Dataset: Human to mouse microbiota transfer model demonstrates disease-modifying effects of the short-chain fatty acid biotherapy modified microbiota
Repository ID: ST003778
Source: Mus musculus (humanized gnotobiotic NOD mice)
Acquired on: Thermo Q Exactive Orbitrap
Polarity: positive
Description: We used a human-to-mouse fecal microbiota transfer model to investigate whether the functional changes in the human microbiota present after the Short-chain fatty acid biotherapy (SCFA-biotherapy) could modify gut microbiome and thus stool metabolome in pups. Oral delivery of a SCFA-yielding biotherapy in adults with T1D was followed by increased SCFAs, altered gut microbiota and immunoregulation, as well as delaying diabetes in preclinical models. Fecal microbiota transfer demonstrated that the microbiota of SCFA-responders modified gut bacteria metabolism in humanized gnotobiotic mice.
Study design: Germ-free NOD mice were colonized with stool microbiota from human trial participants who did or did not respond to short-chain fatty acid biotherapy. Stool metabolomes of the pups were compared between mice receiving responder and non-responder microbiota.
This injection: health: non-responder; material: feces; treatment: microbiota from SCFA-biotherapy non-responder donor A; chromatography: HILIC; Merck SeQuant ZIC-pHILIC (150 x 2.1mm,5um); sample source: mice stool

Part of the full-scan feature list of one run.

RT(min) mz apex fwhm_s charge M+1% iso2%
9.55 455.117 3.2e6 16 - - -
9.55 352.140 2.1e6 15 - - -
9.55 394.163 1.9e6 11 - - -
9.55 451.166 1.9e6 24 - - -
9.55 162.113 1.1e6 11 - - -
9.57 235.109 1.9e6 25 - - -
9.57 310.150 1.8e6 37 - - -
9.57 320.197 1.3e6 16 - - -
9.57 268.155 1.2e6 22 - - -
9.58 244.082 2.0e6 48 - - -
9.58 345.165 1.9e6 39 - - -
9.58 233.113 1.5e6 62 - - -
9.58 166.050 1.4e6 36 - - -
9.58 292.166 1.4e6 22 - - -
9.58 385.140 1.3e6 14 - - -
9.58 437.190 1.1e6 25 - - -
9.58 201.076 1.1e6 53 - - -
9.60 309.145 4.8e6 24 - - -
9.60 264.110 4.0e6 32 - - -
9.60 201.088 3.1e6 16 - - -
9.60 205.119 1.8e6 34 - - -
9.61 277.140 1.1e6 11 - - -
9.61 210.124 1.1e6 19 - - -
9.61 408.187 1.1e6 8 - - -
9.63 436.184 2.6e6 24 - - -
9.63 481.303 1.4e6 17 - - -
9.64 238.083 4.6e6 21 - - -
9.64 294.181 2.4e6 24 - - -
9.64 238.071 2.2e6 21 - - -
9.66 217.071 2.7e6 26 - - -
9.66 341.134 1.6e6 41 - - -
9.66 266.114 1.6e6 28 - - -
9.66 172.061 1.2e6 25 - - -
9.66 407.182 9.8e5 7 - - -
9.67 239.114 3.1e6 15 - - -
9.67 359.266 2.2e6 41 - - -
9.67 329.134 2.0e6 35 - - -
9.67 278.064 1.5e6 19 - - -
9.67 404.155 1.5e6 104 - - -
9.67 370.165 1.4e6 13 - - -
9.67 401.194 1.0e6 12 - - -
9.69 247.109 4.2e6 19 - - -
9.69 264.145 3.6e6 30 - - -
9.69 100.039 2.0e6 13 - - -
9.69 241.082 1.6e6 15 - - -
9.69 418.171 1.4e6 17 - - -
9.69 170.093 1.3e6 17 - - -
9.69 205.071 1.0e6 20 - - -
9.70 246.134 3.7e6 62 - - -
9.70 416.154 2.6e6 27 - - -
9.70 212.104 1.9e6 13 - - -
9.70 377.135 1.3e6 38 - - -
9.70 352.159 1.3e6 39 - - -
9.70 374.207 9.9e5 32 - - -
9.72 237.087 3.8e6 22 - - -
9.72 250.108 2.5e6 17 - - -
9.72 251.140 1.1e6 24 - - -
9.72 189.096 1.1e6 92 - - -
9.72 235.072 1.0e6 25 - - -
9.74 192.066 1.5e6 20 - - -
9.74 201.107 1.4e6 23 - - -
9.77 362.182 2.5e6 35 - - -
9.77 305.151 1.1e6 37 - - -
9.78 259.080 2.5e6 47 - - -
9.78 344.184 1.6e6 32 - - -
9.78 249.086 1.5e6 61 - - -
9.78 166.108 1.3e6 20 - - -
9.78 322.150 1.2e6 31 - - -
9.78 316.102 1.2e6 52 - - -
9.78 134.081 1.0e6 17 - - -
9.80 296.075 1.3e6 71 - - -
9.81 336.129 2.7e6 18 - - -
9.81 202.072 1.9e6 38 - - -
9.81 214.119 1.8e6 35 - - -
9.81 210.098 1.2e6 25 - - -
9.81 148.061 1.2e6 27 - - -
9.81 149.081 1.1e6 15 - - -
9.81 413.193 9.9e5 19 - - -
9.81 334.149 9.8e5 16 - - -
9.83 154.087 4.2e6 15 - - -
9.83 381.133 1.4e6 26 - - -
9.83 409.172 1.0e6 15 - - -
9.84 245.077 1.4e6 7 - - -
9.84 444.187 1.2e6 19 - - -
9.84 313.177 1.1e6 34 - - -
9.84 405.165 1.0e6 19 - - -
9.86 305.171 4.5e6 19 - - -
9.86 311.123 3.2e6 29 - - -
9.86 276.108 2.8e6 58 - - -
9.86 359.182 1.5e6 19 - - -
9.86 233.093 1.2e6 16 - - -
9.86 274.141 1.1e6 17 - - -
9.87 368.134 2.7e6 25 - - -
9.87 113.035 1.6e6 16 - - -
9.87 291.133 1.3e6 27 - - -
9.87 394.170 1.2e6 39 - - -
9.89 167.038 4.2e6 34 - - -
9.89 309.107 4.1e6 23 - - -
9.89 320.134 3.0e6 31 - - -
9.89 414.139 2.9e6 24 - - -
9.89 392.183 2.3e6 24 - - -
9.89 164.075 2.2e6 15 - - -
9.89 171.113 2.2e6 136 - - -
9.89 237.160 1.9e6 23 - - -
9.89 363.155 1.5e6 23 - - -
9.89 187.091 1.3e6 20 - - -
9.89 439.173 9.8e5 22 - - -
9.90 253.094 4.6e6 15 - - -
9.90 318.118 1.3e6 213 - - -
9.92 207.080 2.7e6 15 - - -
9.93 267.097 3.1e6 25 - - -
9.93 208.083 2.0e6 19 - - -
9.93 229.070 1.3e6 18 - - -
9.93 209.129 1.3e6 19 - - -
9.93 421.307 1.1e6 29 - - -
9.93 103.054 1.1e6 12 - - -
9.95 129.105 3.7e6 15 - - -
9.95 410.131 2.7e6 19 - - -
9.95 378.118 2.5e6 64 - - -
9.95 167.082 2.5e6 12 - - -
9.95 426.224 1.8e6 22 - - -
9.95 126.066 1.8e6 14 - - -
9.95 332.171 1.7e6 21 - - -
9.95 295.158 1.7e6 30 - - -
9.96 302.158 1.4e6 27 - - -
9.96 298.149 1.3e6 41 - - -
9.96 175.110 1.0e6 10 - - -
9.98 148.112 2.2e6 16 - - -
9.98 270.109 1.1e6 50 - - -
9.99 309.181 4.4e6 16 - - -
9.99 294.120 2.7e6 65 - - -
9.99 219.114 2.1e6 14 - - -
9.99 183.077 1.9e6 38 - - -
9.99 229.144 1.5e6 12 - - -
9.99 247.155 1.4e6 11 - - -
9.99 211.133 1.2e6 16 - - -
9.99 274.165 1.0e6 13 - - -
10.01 175.123 4.9e6 13 1 19 -
10.01 252.976 1.5e6 16 - - -
10.01 370.150 1.4e6 34 - - -
10.01 395.181 1.1e6 30 - - -
10.01 211.071 1.1e6 40 - - -
10.01 423.178 1.1e6 30 - - -
10.02 189.088 4.0e6 20 - - -
10.02 198.113 2.8e6 20 - - -
10.02 190.098 2.6e6 14 - - -
10.02 406.149 2.5e6 24 - - -
10.02 266.175 1.4e6 28 - - -
10.04 455.117 2.9e6 16 - - -
10.04 381.166 2.7e6 34 - - -
10.04 230.994 2.4e6 15 - - -
10.04 565.156 2.2e6 25 - - -
10.04 278.089 1.1e6 32 - - -
10.04 385.162 1.0e6 6 - - -
10.04 278.139 9.8e5 23 - - -
10.05 206.067 2.6e6 16 - - -
10.05 239.140 2.3e6 25 - - -
10.05 257.151 1.9e6 13 - - -
10.07 541.339 3.2e6 45 - - -
10.07 129.055 2.1e6 52 - - -
10.07 356.075 1.4e6 20 - - -
10.07 189.075 1.1e6 17 - - -
10.07 145.050 1.0e6 19 - - -
10.08 243.087 4.6e6 72 - - -
10.08 172.109 1.6e6 17 - - -
10.08 397.172 1.3e6 15 - - -
10.08 255.097 1.1e6 33 - - -
10.10 268.081 1.9e6 27 - - -
10.10 303.156 1.9e6 24 - - -
10.10 137.027 1.5e6 34 - - -
10.10 191.111 1.4e6 50 - - -
10.10 418.172 1.1e6 10 - - -
10.11 415.170 2.2e6 36 - - -
10.11 199.108 1.8e6 18 - - -
10.11 353.135 1.1e6 29 - - -
10.13 337.139 3.9e6 47 1 37 -
10.13 224.114 3.8e6 21 - - -
10.13 205.071 1.4e6 17 - - -
10.13 349.139 1.3e6 60 - - -
10.13 268.104 1.1e6 29 - - -
10.14 247.080 2.6e6 23 - - -
10.14 316.170 2.1e6 37 - - -
10.16 200.129 3.3e6 17 - - -
10.16 304.165 2.8e6 15 - - -
10.16 358.163 2.1e6 34 - - -
10.16 195.087 1.4e6 24 - - -
10.16 142.050 1.4e6 40 - - -
10.16 401.193 1.2e6 37 - - -
10.16 238.155 1.0e6 19 - - -
10.17 160.061 2.9e6 16 - - -
10.17 282.099 2.3e6 22 - - -
10.17 371.182 1.3e6 49 - - -
10.17 200.054 1.1e6 13 - - -
10.19 243.098 2.3e6 42 - - -
10.19 114.055 1.6e6 19 - - -
10.19 370.177 1.4e6 11 - - -
10.20 344.147 1.4e6 32 - - -
10.20 233.066 1.4e6 30 - - -
10.22 114.066 4.6e6 14 - - -
10.22 159.028 1.6e6 14 - - -
10.23 222.088 4.3e6 29 - - -
10.23 455.189 2.3e6 8 - - -
10.23 280.104 1.2e6 44 - - -
10.23 414.163 1.2e6 34 - - -
10.23 366.202 1.1e6 13 - - -
10.25 250.081 2.1e6 13 - - -
10.25 238.094 1.7e6 27 - - -
10.25 393.187 1.5e6 23 - - -
10.25 352.139 1.4e6 18 - - -
10.25 184.109 1.1e6 17 - - -
10.25 390.138 1.0e6 9 - - -
10.26 283.129 3.5e6 52 - - -
10.26 206.045 1.9e6 18 - - -
10.26 226.119 1.6e6 17 - - -
10.26 350.182 1.1e6 24 - - -
10.26 227.053 1.1e6 14 - - -
10.28 306.156 3.3e6 26 - - -
10.28 284.136 1.9e6 24 - - -
10.28 277.140 1.4e6 31 - - -
10.28 350.124 1.2e6 85 - - -
10.28 382.150 1.0e6 20 - - -
10.28 399.148 1.0e6 29 - - -
10.28 293.113 9.9e5 8 - - -
10.29 218.093 3.6e6 24 1 23 -
10.29 244.130 3.2e6 29 - - -
10.29 173.079 3.0e6 16 - - -
10.29 263.064 1.8e6 16 - - -
10.29 255.108 1.5e6 34 - - -
10.29 348.129 1.3e6 54 - - -
10.29 263.102 1.2e6 50 - - -
10.29 379.180 1.1e6 25 - - -
10.29 286.141 1.1e6 11 - - -
10.29 281.146 1.0e6 5 - - -
10.29 542.343 1.0e6 44 - - -
10.31 274.092 4.9e6 36 - - -
10.31 273.118 3.1e6 35 - - -
10.31 151.097 2.4e6 17 - - -
10.31 133.086 1.5e6 16 - - -
10.31 215.092 1.1e6 36 - - -
10.31 195.077 1.0e6 33 - - -
10.31 413.154 1.0e6 23 - - -
10.33 196.004 2.4e6 12 - - -
10.33 231.117 1.9e6 25 - - -
10.33 159.064 1.5e6 15 - - -
10.33 465.197 1.3e6 21 - - -
10.33 181.098 1.2e6 19 - - -
10.33 172.061 1.1e6 35 - - -
10.33 317.135 1.1e6 49 - - -
10.34 307.165 2.0e6 25 - - -
10.34 199.072 1.7e6 17 - - -
10.34 141.114 1.5e6 58 - - -
10.34 224.075 1.3e6 13 - - -
10.36 178.062 2.9e6 16 - - -
10.36 212.104 2.4e6 15 - - -
10.36 291.120 1.3e6 18 - - -
10.36 342.118 1.2e6 20 - - -
10.36 284.161 1.0e6 15 - - -
10.37 239.113 5.0e6 20 - - -
10.37 309.145 4.1e6 24 - - -
10.37 115.087 4.0e6 13 - - -
10.37 447.216 2.0e6 17 - - -
10.37 328.124 1.7e6 18 - - -
10.37 155.046 1.7e6 13 - - -
10.37 264.087 1.5e6 25 - - -
10.37 268.154 1.5e6 16 - - -
10.37 175.079 1.1e6 8 - - -
10.39 220.118 4.4e6 49 - - -
10.39 130.050 2.2e6 31 - - -
10.39 141.087 2.1e6 6 - - -
10.39 232.129 1.9e6 19 - - -
10.39 218.049 1.7e6 32 - - -
10.39 355.186 1.6e6 24 - - -
10.39 209.129 1.3e6 24 - - -
10.40 294.095 4.5e6 26 - - -
10.40 335.145 1.4e6 30 - - -
10.40 165.076 1.2e6 13 - - -
10.40 353.154 1.1e6 8 - - -
10.40 178.108 1.0e6 10 - - -
10.40 169.061 1.0e6 14 - - -
10.42 321.106 3.5e6 27 - - -
10.43 341.169 3.3e6 19 - - -
10.43 300.127 2.8e6 20 - - -
10.43 141.077 2.1e6 9 - - -
10.43 138.019 1.4e6 15 - - -
10.43 250.072 1.3e6 17 - - -
10.43 243.656 1.2e6 15 - - -
10.43 291.134 1.1e6 19 - - -
10.43 167.599 1.1e6 11 - - -
10.45 336.157 1.4e6 10 - - -
10.46 323.124 3.9e6 36 - - -
10.46 132.066 1.7e6 19 - - -
10.46 294.182 1.5e6 28 - - -
10.46 376.160 1.4e6 18 - - -
10.46 375.204 1.2e6 10 - - -
10.46 307.090 1.1e6 21 - - -
10.48 319.140 4.3e6 12 - - -
10.48 160.576 1.9e6 13 - - -
10.48 401.166 1.6e6 23 - - -
10.48 215.140 1.3e6 24 - - -
10.48 258.169 1.1e6 11 - - -
10.48 227.112 1.1e6 22 - - -
10.48 372.127 9.9e5 24 - - -
10.49 329.147 2.7e6 22 - - -
10.49 142.087 1.7e6 14 - - -
10.49 467.251 1.6e6 12 - - -
10.49 219.134 1.1e6 11 - - -
10.49 187.108 1.1e6 14 - - -
10.49 250.108 1.1e6 15 - - -
10.49 361.161 9.9e5 5 - - -
10.52 188.103 3.4e6 20 - - -
10.52 348.099 1.5e6 11 - - -
10.52 179.082 1.4e6 25 - - -
10.52 388.148 1.2e6 8 - - -
10.54 144.102 4.9e6 22 - - -
10.54 86.096 4.7e6 15 - - -
10.54 456.208 1.7e6 11 - - -
10.54 165.103 1.6e6 17 - - -
10.54 320.134 1.2e6 39 - - -
10.55 251.103 5.1e6 48 - - -
10.55 348.178 4.4e6 24 - - -
10.55 162.113 4.1e6 22 - - -
10.55 236.103 3.7e6 14 - - -
10.55 280.118 3.1e6 15 - - -
10.55 92.110 2.0e6 13 - - -
10.55 203.056 1.8e6 12 - - -
10.55 152.071 1.7e6 28 - - -
10.55 391.187 1.4e6 24 - - -
10.55 359.158 1.2e6 12 - - -
10.55 379.150 1.1e6 23 - - -
10.55 263.132 1.1e6 34 - - -
10.55 341.263 1.1e6 14 - - -
10.55 385.162 1.1e6 5 - - -
10.57 210.088 4.0e6 23 - - -
10.57 217.108 2.2e6 32 - - -
10.57 353.133 1.5e6 23 - - -
10.57 220.083 1.4e6 30 - - -
10.57 238.129 1.3e6 22 - - -
10.57 291.133 1.3e6 12 - - -
10.57 399.208 1.3e6 11 - - -
10.58 281.149 1.2e6 27 - - -
10.58 286.141 1.2e6 11 - - -
10.58 196.601 1.2e6 11 - - -
10.58 325.113 1.2e6 15 - - -
10.60 213.078 3.6e6 17 - - -
10.60 141.084 2.7e6 8 - - -
10.60 372.075 1.5e6 20 - - -
10.60 418.172 1.4e6 13 - - -
10.60 483.247 1.4e6 15 - - -
10.60 206.082 1.3e6 15 - - -
10.60 369.130 1.2e6 9 - - -
10.61 179.107 1.9e6 34 - - -
10.61 331.150 1.9e6 22 - - -
10.61 243.134 1.8e6 24 - - -
10.61 371.182 1.3e6 28 - - -
10.61 225.122 1.0e6 12 - - -
10.63 142.063 3.2e6 14 - - -
10.63 355.223 2.4e6 15 - - -
10.63 223.108 2.0e6 27 - - -
10.63 420.162 1.6e6 19 - - -
10.63 323.144 1.5e6 16 - - -
10.63 163.048 1.4e6 23 - - -
10.63 95.060 1.4e6 29 - - -
10.63 349.179 1.1e6 4 - - -
10.63 192.087 1.0e6 14 - - -
10.64 164.092 4.5e6 20 - - -
10.64 324.130 3.7e6 149 - - -
10.64 370.162 2.8e6 18 - - -
10.64 246.145 2.4e6 19 - - -
10.64 242.139 1.4e6 54 - - -
10.64 229.054 1.3e6 14 - - -
10.64 410.201 1.3e6 17 - - -
10.64 362.144 1.1e6 15 - - -
10.64 365.155 1.0e6 7 - - -
10.64 283.165 1.0e6 12 - - -
10.66 156.077 2.9e6 20 - - -
10.66 358.112 1.7e6 44 - - -
10.67 314.160 5.1e6 72 - - -
10.67 206.066 2.5e6 19 - - -
10.67 310.128 1.9e6 33 - - -
10.67 231.098 1.6e6 17 - - -
10.67 279.108 1.4e6 25 - - -
10.67 356.148 1.4e6 14 - - -
10.67 284.149 1.1e6 24 - - -
10.67 209.092 1.1e6 26 - - -
10.69 371.144 1.4e6 21 - - -
10.69 351.155 1.3e6 8 - - -
10.69 241.155 1.3e6 40 - - -
10.69 345.250 1.2e6 14 - - -
10.69 350.162 1.1e6 15 - - -
10.70 233.100 2.7e6 17 - - -
10.70 250.143 1.3e6 18 - - -
10.70 291.128 1.3e6 20 - - -
10.70 316.152 1.3e6 12 - - -
10.70 186.088 9.8e5 9 - - -
10.72 146.081 2.5e6 23 - - -
10.72 221.093 2.3e6 37 - - -
10.72 175.108 1.5e6 13 - - -
10.72 340.158 1.3e6 20 - - -
10.73 227.139 4.8e6 20 - - -
10.73 240.087 4.7e6 45 - - -
